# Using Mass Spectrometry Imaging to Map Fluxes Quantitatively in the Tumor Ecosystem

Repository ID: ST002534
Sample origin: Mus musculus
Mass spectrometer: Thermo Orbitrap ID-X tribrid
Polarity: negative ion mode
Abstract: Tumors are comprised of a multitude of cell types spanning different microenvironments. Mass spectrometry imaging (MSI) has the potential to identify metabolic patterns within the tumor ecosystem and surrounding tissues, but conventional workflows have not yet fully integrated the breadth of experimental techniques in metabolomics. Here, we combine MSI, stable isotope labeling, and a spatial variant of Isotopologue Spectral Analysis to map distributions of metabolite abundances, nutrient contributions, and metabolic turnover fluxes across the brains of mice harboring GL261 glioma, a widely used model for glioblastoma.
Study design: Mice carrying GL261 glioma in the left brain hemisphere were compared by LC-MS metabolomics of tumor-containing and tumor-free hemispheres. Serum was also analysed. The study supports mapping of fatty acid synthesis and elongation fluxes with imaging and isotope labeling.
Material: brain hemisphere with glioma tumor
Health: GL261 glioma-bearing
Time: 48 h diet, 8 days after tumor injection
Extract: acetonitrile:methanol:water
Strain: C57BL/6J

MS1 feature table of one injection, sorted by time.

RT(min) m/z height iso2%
7.53 92.034 5.7e3 -
7.53 312.891 4.7e3 -
7.53 276.895 4.2e3 -
7.53 330.902 4.2e3 -
7.53 130.087 3.8e3 -
7.53 102.056 3.7e3 -
7.53 147.030 3.6e3 -
7.53 168.991 2.9e3 -
7.53 291.040 2.7e3 -
7.53 160.949 2.5e3 -
7.53 119.035 2.3e3 -
7.53 91.040 2.2e3 -
7.53 356.862 2.2e3 -
7.53 249.978 2.0e3 -
7.53 159.965 2.0e3 -
7.53 175.025 1.8e3 -
7.53 314.890 1.8e3 -
7.57 178.054 1.0e4 -
7.57 99.926 8.9e3 -
7.57 172.001 7.7e3 -
7.57 296.057 6.5e3 -
7.57 92.022 5.5e3 -
7.57 177.051 5.0e3 -
7.57 180.952 3.3e3 -
7.57 294.050 3.3e3 -
7.57 136.962 2.6e3 -
7.57 192.911 2.5e3 -
7.57 151.063 2.4e3 -
7.57 295.053 2.3e3 -
7.57 292.043 2.3e3 -
7.57 93.009 2.2e3 -
7.57 140.917 1.9e3 -
7.57 146.046 1.8e3 -
7.60 93.001 2.8e4 -
7.60 154.947 2.0e4 -
7.60 241.012 1.9e4 -
7.60 231.135 1.3e4 -
7.60 179.019 7.0e3 -
7.60 98.025 4.6e3 -
7.60 170.997 3.0e3 -
7.60 196.929 2.9e3 -
7.60 293.047 2.7e3 -
7.60 149.045 2.6e3 -
7.60 326.067 2.3e3 -
7.60 78.967 2.1e3 -
7.60 114.934 1.8e3 -
7.60 116.959 1.8e3 -
7.63 95.980 1.5e4 -
7.63 166.054 1.4e4 -
7.63 221.030 1.4e4 -
7.63 579.094 1.3e4 -
7.63 221.060 9.8e3 -
7.63 572.070 9.8e3 -
7.63 100.986 9.0e3 -
7.63 565.048 8.4e3 -
7.63 569.061 8.4e3 -
7.63 327.071 8.0e3 -
7.63 123.902 7.2e3 -
7.63 93.019 4.8e3 -
7.63 266.088 4.7e3 -
7.63 149.046 4.7e3 -
7.63 224.070 4.5e3 -
7.63 222.064 3.8e3 -
7.63 148.040 3.4e3 -
7.63 125.900 2.7e3 -
7.63 145.014 2.6e3 -
7.63 239.140 2.4e3 -
7.63 223.067 2.2e3 -
7.63 325.064 1.9e3 -
7.63 481.050 1.9e3 -
7.63 310.090 1.9e3 -
7.63 97.041 1.7e3 -
7.66 577.089 1.5e4 -
7.66 76.969 1.5e4 -
7.66 179.020 1.5e4 -
7.66 576.085 1.4e4 -
7.66 578.092 1.3e4 -
7.66 575.081 1.1e4 -
7.66 568.058 1.0e4 -
7.66 574.077 1.0e4 -
7.66 570.064 8.7e3 -
7.66 567.054 5.2e3 -
7.66 118.918 4.1e3 -
7.66 362.039 3.7e3 -
7.66 99.020 3.6e3 -
7.66 285.031 3.3e3 -
7.66 593.050 2.9e3 -
7.66 131.035 2.3e3 -
7.66 306.077 2.0e3 -
7.66 255.229 1.7e3 -
7.69 112.052 2.1e4 -
7.69 112.986 1.7e4 -
7.69 362.042 9.5e3 -
7.69 579.096 8.6e3 -
7.69 98.025 4.9e3 -
7.69 177.051 4.2e3 -
7.69 161.009 2.3e3 -
7.69 80.975 1.8e3 -
7.73 366.064 3.1e4 -
7.73 365.061 2.8e4 -
